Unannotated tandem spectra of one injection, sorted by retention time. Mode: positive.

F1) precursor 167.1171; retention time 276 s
peak	Mass	Abundance [%]
1	167.119	100
2	143.996	29
3	162.003	17
4	120.080	16
5	102.967	13
6	120.979	13
7	147.016	12
8	125.982	11
9	149.111	8

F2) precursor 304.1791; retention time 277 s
peak	Mass	Abundance [%]
1	113.060	100
2	276.216	23
3	236.236	21
4	261.164	18
5	218.120	16
6	199.987	15
7	261.095	15
8	183.075	14
9	232.167	14
10	302.254	13
11	205.084	12
12	288.122	12
13	255.108	11
14	212.031	11

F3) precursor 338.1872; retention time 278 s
peak	Mass	Abundance [%]
1	338.184	100
2	247.132	14
3	331.113	11
4	162.106	9
5	262.119	8
6	176.111	6
7	128.076	6
8	167.074	6
9	244.163	6
10	252.111	6
11	209.074	6
12	211.176	6
13	218.094	5
14	232.105	5

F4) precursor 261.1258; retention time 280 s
peak	Mass	Abundance [%]
1	203.153	100
2	243.184	85
3	229.044	40
4	116.060	38
5	161.072	36
6	174.124	30
7	204.065	28
8	147.049	27
9	216.114	26
10	235.015	23
11	123.083	22
12	191.149	19
13	113.052	19
14	183.175	19

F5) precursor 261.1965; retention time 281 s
peak	Mass	Abundance [%]
1	261.196	100
2	191.159	14
3	162.107	10
4	244.027	8
5	123.052	8
6	136.076	8
7	123.075	8
8	123.097	7
9	172.931	7
10	153.073	5
11	233.126	5
12	243.182	3

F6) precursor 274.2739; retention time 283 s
peak	Mass	Abundance [%]
1	256.268	100
2	252.021	58
3	233.136	48
4	272.249	39
5	187.133	38
6	211.154	20

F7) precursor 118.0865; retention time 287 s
peak	Mass	Abundance [%]
1	118.088	100
2	118.040	16

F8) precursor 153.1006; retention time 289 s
peak	Mass	Abundance [%]
1	153.103	100
2	124.100	14

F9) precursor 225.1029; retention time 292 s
peak	Mass	Abundance [%]
1	225.102	100
2	141.085	22
3	91.057	13
4	169.058	10
5	206.085	10
6	167.057	10
7	207.083	10
8	205.071	5

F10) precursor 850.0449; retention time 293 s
peak	Mass	Abundance [%]
1	808.004	100
2	850.038	46
3	808.984	18
4	675.988	13
5	808.907	10
6	230.117	9
7	391.939	9
8	116.074	7
9	299.126	7
10	297.927	7
11	807.899	7
12	197.118	7
13	527.259	7
14	268.006	7

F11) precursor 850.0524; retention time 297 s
peak	Mass	Abundance [%]
1	808.010	100
2	850.056	50
3	809.009	28
4	807.898	18
5	268.071	11
6	523.951	11
7	676.021	11
8	299.938	10
9	675.988	10
10	676.966	9
11	543.953	8
12	790.008	8
13	563.976	7
14	342.233	7

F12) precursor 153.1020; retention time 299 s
peak	Mass	Abundance [%]
1	153.100	100
2	93.072	27
3	124.014	25

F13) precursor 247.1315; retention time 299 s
peak	Mass	Abundance [%]
1	247.132	100
2	121.078	5
3	213.183	2

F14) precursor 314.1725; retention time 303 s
peak	Mass	Abundance [%]
1	314.177	100
2	277.229	13
3	307.067	13
4	269.120	12
5	273.142	10
6	263.123	10
7	271.087	10
8	256.128	10
9	119.032	9
10	289.108	9
11	164.115	7
12	188.068	3

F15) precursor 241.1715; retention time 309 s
peak	Mass	Abundance [%]
1	241.170	100
2	226.140	16
3	225.127	15
4	108.092	11
5	181.120	10
6	195.171	7

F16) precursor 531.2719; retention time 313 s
peak	Mass	Abundance [%]
1	119.086	100
2	118.089	38
3	397.195	28
4	263.130	26
5	229.153	16
6	134.070	14
7	307.118	14
8	213.131	14
9	82.038	13
10	178.098	13
11	335.178	13
12	278.146	12
13	235.127	11
14	195.108	10

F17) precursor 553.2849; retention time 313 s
peak	Mass	Abundance [%]
1	139.087	100
2	415.212	82
3	119.085	39
4	295.110	27
5	281.142	26
6	274.071	21
7	121.083	20
8	129.105	20
9	293.095	20
10	277.074	19
11	140.092	18
12	211.144	17
13	417.214	17
14	551.133	17

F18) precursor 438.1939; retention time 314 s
peak	Mass	Abundance [%]
1	438.193	100
2	227.179	19
3	198.053	18
4	229.162	17
5	417.197	14
6	368.960	12
7	309.165	12
8	380.176	11
9	197.130	11
10	407.335	11
11	217.128	10
12	419.114	10
13	315.168	10
14	421.220	9

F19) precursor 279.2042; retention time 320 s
peak	Mass	Abundance [%]
1	279.203	100
2	247.177	69
3	264.179	20
4	237.071	16
5	181.089	15
6	239.185	15
7	261.242	14
8	219.195	13
9	167.076	13
10	191.055	12

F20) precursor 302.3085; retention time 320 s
peak	Mass	Abundance [%]
1	302.309	100
2	104.046	18
3	179.102	17
4	259.045	16
5	235.052	13
6	256.103	11

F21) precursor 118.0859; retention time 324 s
peak	Mass	Abundance [%]
1	118.085	100
2	94.004	14

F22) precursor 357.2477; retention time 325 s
peak	Mass	Abundance [%]
1	357.250	100
2	301.199	24
3	300.183	8
4	327.252	8
5	212.144	7
6	198.129	7
7	213.152	7
8	301.140	6
9	327.169	6
10	352.095	5
11	303.200	5
12	311.227	5
13	301.094	5
14	294.821	4

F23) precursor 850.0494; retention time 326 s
peak	Mass	Abundance [%]
1	808.004	100
2	850.042	51
3	809.012	16
4	675.960	12
5	359.940	12
6	243.943	9
7	419.985	9
8	655.933	9
9	319.943	9
10	245.937	8
11	543.975	8
12	461.138	8
13	340.913	8
14	655.970	8

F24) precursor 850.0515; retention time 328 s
peak	Mass	Abundance [%]
1	807.994	100
2	339.945	19
3	563.967	17
4	451.917	16
5	583.970	15
6	338.932	13
7	809.019	13
8	543.973	12
9	635.969	12
10	399.031	11
11	230.925	11
12	359.936	11
13	216.958	11
14	289.941	11

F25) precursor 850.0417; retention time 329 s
peak	Mass	Abundance [%]
1	808.007	100
2	228.911	17
3	809.019	13
4	807.930	9
5	449.949	7
6	471.918	7
7	246.916	7
8	482.159	7
9	675.965	7
10	655.977	7
11	234.158	7
12	341.241	7
13	460.990	7
14	476.175	6

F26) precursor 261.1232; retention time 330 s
peak	Mass	Abundance [%]
1	219.079	100
2	109.894	83
3	219.163	77
4	244.133	73
5	170.062	71
6	197.134	54
7	243.204	46
8	245.066	37

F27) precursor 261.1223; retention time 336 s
peak	Mass	Abundance [%]
1	261.121	100
2	140.130	26
3	219.115	23
4	136.082	22
5	219.053	20
6	240.078	17
7	207.097	16
8	250.016	16
9	239.022	14
10	237.119	12
11	120.084	12

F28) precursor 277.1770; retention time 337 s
peak	Mass	Abundance [%]
1	221.117	100
2	203.112	49
3	165.054	32
4	119.089	22
5	231.170	21
6	231.937	19
7	151.097	18
8	232.886	17
9	222.123	16
10	165.021	14
11	205.099	14
12	273.913	11
13	271.098	6
14	147.011	5

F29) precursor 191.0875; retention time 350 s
peak	Mass	Abundance [%]
1	191.089	100
2	189.076	10
3	189.034	9

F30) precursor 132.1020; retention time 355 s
peak	Mass	Abundance [%]
1	132.098	100
2	86.096	31
3	88.658	11
4	86.504	5

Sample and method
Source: Staphylococcus warneri
Acquired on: maXis
Preparation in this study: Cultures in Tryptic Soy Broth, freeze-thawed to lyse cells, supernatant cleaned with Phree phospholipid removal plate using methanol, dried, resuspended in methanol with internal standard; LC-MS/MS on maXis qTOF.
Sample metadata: medium: Tryptic Soy Broth; material: bacterial culture supernatant extract; extract: methanol; setting: healthy human skin isolate
Dataset: Staphylococcus healthy skin isolates
Repository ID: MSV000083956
